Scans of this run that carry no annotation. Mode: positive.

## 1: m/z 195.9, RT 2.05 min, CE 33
120.9 29
163.1 16
163.9 100
177.0 6
178.1 10
179.0 6
181.8 5

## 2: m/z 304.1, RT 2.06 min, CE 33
199.1 19
286.3 19
287.0 100

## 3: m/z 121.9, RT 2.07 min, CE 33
105.0 100
122.1 32

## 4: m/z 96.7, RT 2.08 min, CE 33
95.8 59
97.0 100

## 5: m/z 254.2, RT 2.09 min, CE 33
236.0 100
237.1 6

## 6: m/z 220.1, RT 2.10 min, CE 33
89.8 36
116.0 4
184.1 26
202.1 100

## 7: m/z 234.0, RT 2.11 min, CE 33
216.1 100
217.2 6

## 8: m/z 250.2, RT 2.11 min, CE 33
83.9 100

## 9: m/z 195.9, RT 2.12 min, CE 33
163.0 15
163.9 100
177.1 7
178.2 12
179.2 4

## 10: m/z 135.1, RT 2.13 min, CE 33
89.0 100
135.2 29

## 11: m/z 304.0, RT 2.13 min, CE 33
199.2 18
203.2 5
285.4 7
286.9 100

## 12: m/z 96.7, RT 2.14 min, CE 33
96.0 61
96.9 100

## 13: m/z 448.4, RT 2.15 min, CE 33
259.2 100
260.3 21
277.1 12
284.1 40
285.3 9
301.3 79
302.2 34
319.2 36
320.4 6
388.4 12
402.3 5
406.3 58
407.4 12
413.2 6
430.3 67
431.2 32
432.4 4

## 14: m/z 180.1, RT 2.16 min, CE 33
131.9 11
132.9 58
134.0 59
135.0 11
148.0 5
161.0 9
162.2 17
163.2 100

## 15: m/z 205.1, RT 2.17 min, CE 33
149.0 12
168.9 10
170.0 28
186.2 53
187.1 100
188.1 8

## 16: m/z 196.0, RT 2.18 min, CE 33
163.2 16
163.9 100
177.1 5
178.1 11
181.8 4

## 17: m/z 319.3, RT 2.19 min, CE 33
277.3 100
278.2 15
284.3 48
285.2 7
301.2 23
302.1 35
303.1 7

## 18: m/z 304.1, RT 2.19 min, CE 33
199.1 21
286.3 11
286.9 100

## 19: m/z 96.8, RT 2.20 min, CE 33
95.8 63
96.9 100

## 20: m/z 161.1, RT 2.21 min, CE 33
144.0 100

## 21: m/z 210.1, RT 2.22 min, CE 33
191.2 25
192.2 100
193.1 42

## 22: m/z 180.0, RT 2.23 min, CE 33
131.9 17
133.0 66
133.9 55
135.0 10
146.9 5
148.0 8
151.1 4
160.9 12
162.3 25
163.0 100

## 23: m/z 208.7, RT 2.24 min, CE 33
190.1 14
191.2 100
192.1 72

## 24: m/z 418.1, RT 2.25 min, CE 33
190.0 6
191.0 22
192.1 20
208.2 19
209.2 100
210.1 49

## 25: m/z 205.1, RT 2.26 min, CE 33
187.3 7
188.0 100

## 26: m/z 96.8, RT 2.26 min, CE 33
79.0 1
96.9 100

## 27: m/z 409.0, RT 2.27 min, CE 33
188.0 33
205.1 100

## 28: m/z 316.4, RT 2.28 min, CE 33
101.8 100
103.0 4
123.0 28
128.1 4
184.1 8

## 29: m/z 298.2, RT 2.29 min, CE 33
136.0 100
163.1 8

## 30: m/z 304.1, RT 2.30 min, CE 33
199.1 25
285.4 5
286.3 32
287.0 100

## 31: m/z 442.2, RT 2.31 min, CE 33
163.2 6
216.1 21
234.1 4
284.8 14
291.2 7
335.0 100
372.0 5
391.8 35
392.5 18

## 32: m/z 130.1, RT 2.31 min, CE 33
74.0 3
111.0 1
130.1 100

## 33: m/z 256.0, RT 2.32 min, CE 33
237.1 11
238.2 7
239.2 100

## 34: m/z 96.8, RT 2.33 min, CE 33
95.9 48
97.0 100

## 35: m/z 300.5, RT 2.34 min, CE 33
102.0 4
123.0 5
193.2 100
216.1 10
234.3 7

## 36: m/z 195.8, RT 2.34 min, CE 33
163.0 17
163.8 100
177.1 5
178.0 5
181.7 7

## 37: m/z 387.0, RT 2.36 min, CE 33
174.1 20
190.1 39
351.2 12
352.0 100
369.3 5

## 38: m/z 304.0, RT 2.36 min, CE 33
199.0 21
286.0 6
286.8 100

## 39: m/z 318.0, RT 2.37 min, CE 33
120.9 4
179.1 6
180.0 7
187.1 16
204.9 74
229.2 39
247.0 59
265.0 100
300.9 71

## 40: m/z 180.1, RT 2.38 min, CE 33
132.0 13
133.1 60
134.1 48
135.1 11
147.9 5
161.0 8
162.0 14
163.0 100

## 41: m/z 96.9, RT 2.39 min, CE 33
95.8 62
96.9 100

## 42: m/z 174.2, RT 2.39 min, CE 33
71.9 7
100.0 30
114.0 19
118.0 76
119.1 6
127.0 4
128.0 5
130.0 6
132.0 3
140.9 6
155.0 6
156.1 39
157.1 20
174.1 100

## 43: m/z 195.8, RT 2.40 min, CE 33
163.2 21
163.9 100
177.1 6
178.0 5
181.8 5

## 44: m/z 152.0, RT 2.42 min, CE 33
88.8 4
107.0 5
109.1 4
123.0 98
124.0 18
132.9 11
133.9 7
134.9 100
152.0 13

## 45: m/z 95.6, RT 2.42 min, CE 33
94.9 81
96.0 100

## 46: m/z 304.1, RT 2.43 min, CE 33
199.1 21
286.2 9
286.9 100

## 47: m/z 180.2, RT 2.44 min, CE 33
131.9 11
133.0 70
134.0 85
134.9 16
148.1 4
151.0 6
161.1 7
162.2 17
163.1 100

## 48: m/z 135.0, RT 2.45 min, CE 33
88.9 100
135.0 29

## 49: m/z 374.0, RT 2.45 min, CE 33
177.0 25
195.0 100
356.8 10

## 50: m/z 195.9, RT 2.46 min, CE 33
163.1 15
163.9 100
177.0 9
178.1 5
181.8 4

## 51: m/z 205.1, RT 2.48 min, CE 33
149.0 14
160.0 6
169.1 13
170.0 31
186.1 56
187.1 100
188.1 8

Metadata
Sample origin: Nicotiana tabacum
Method: LC-MS positive ion mode, Thermo LTQ
Strain: White Burley
Material: leaf
Data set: M-CMV infected Nicotiana tabacum
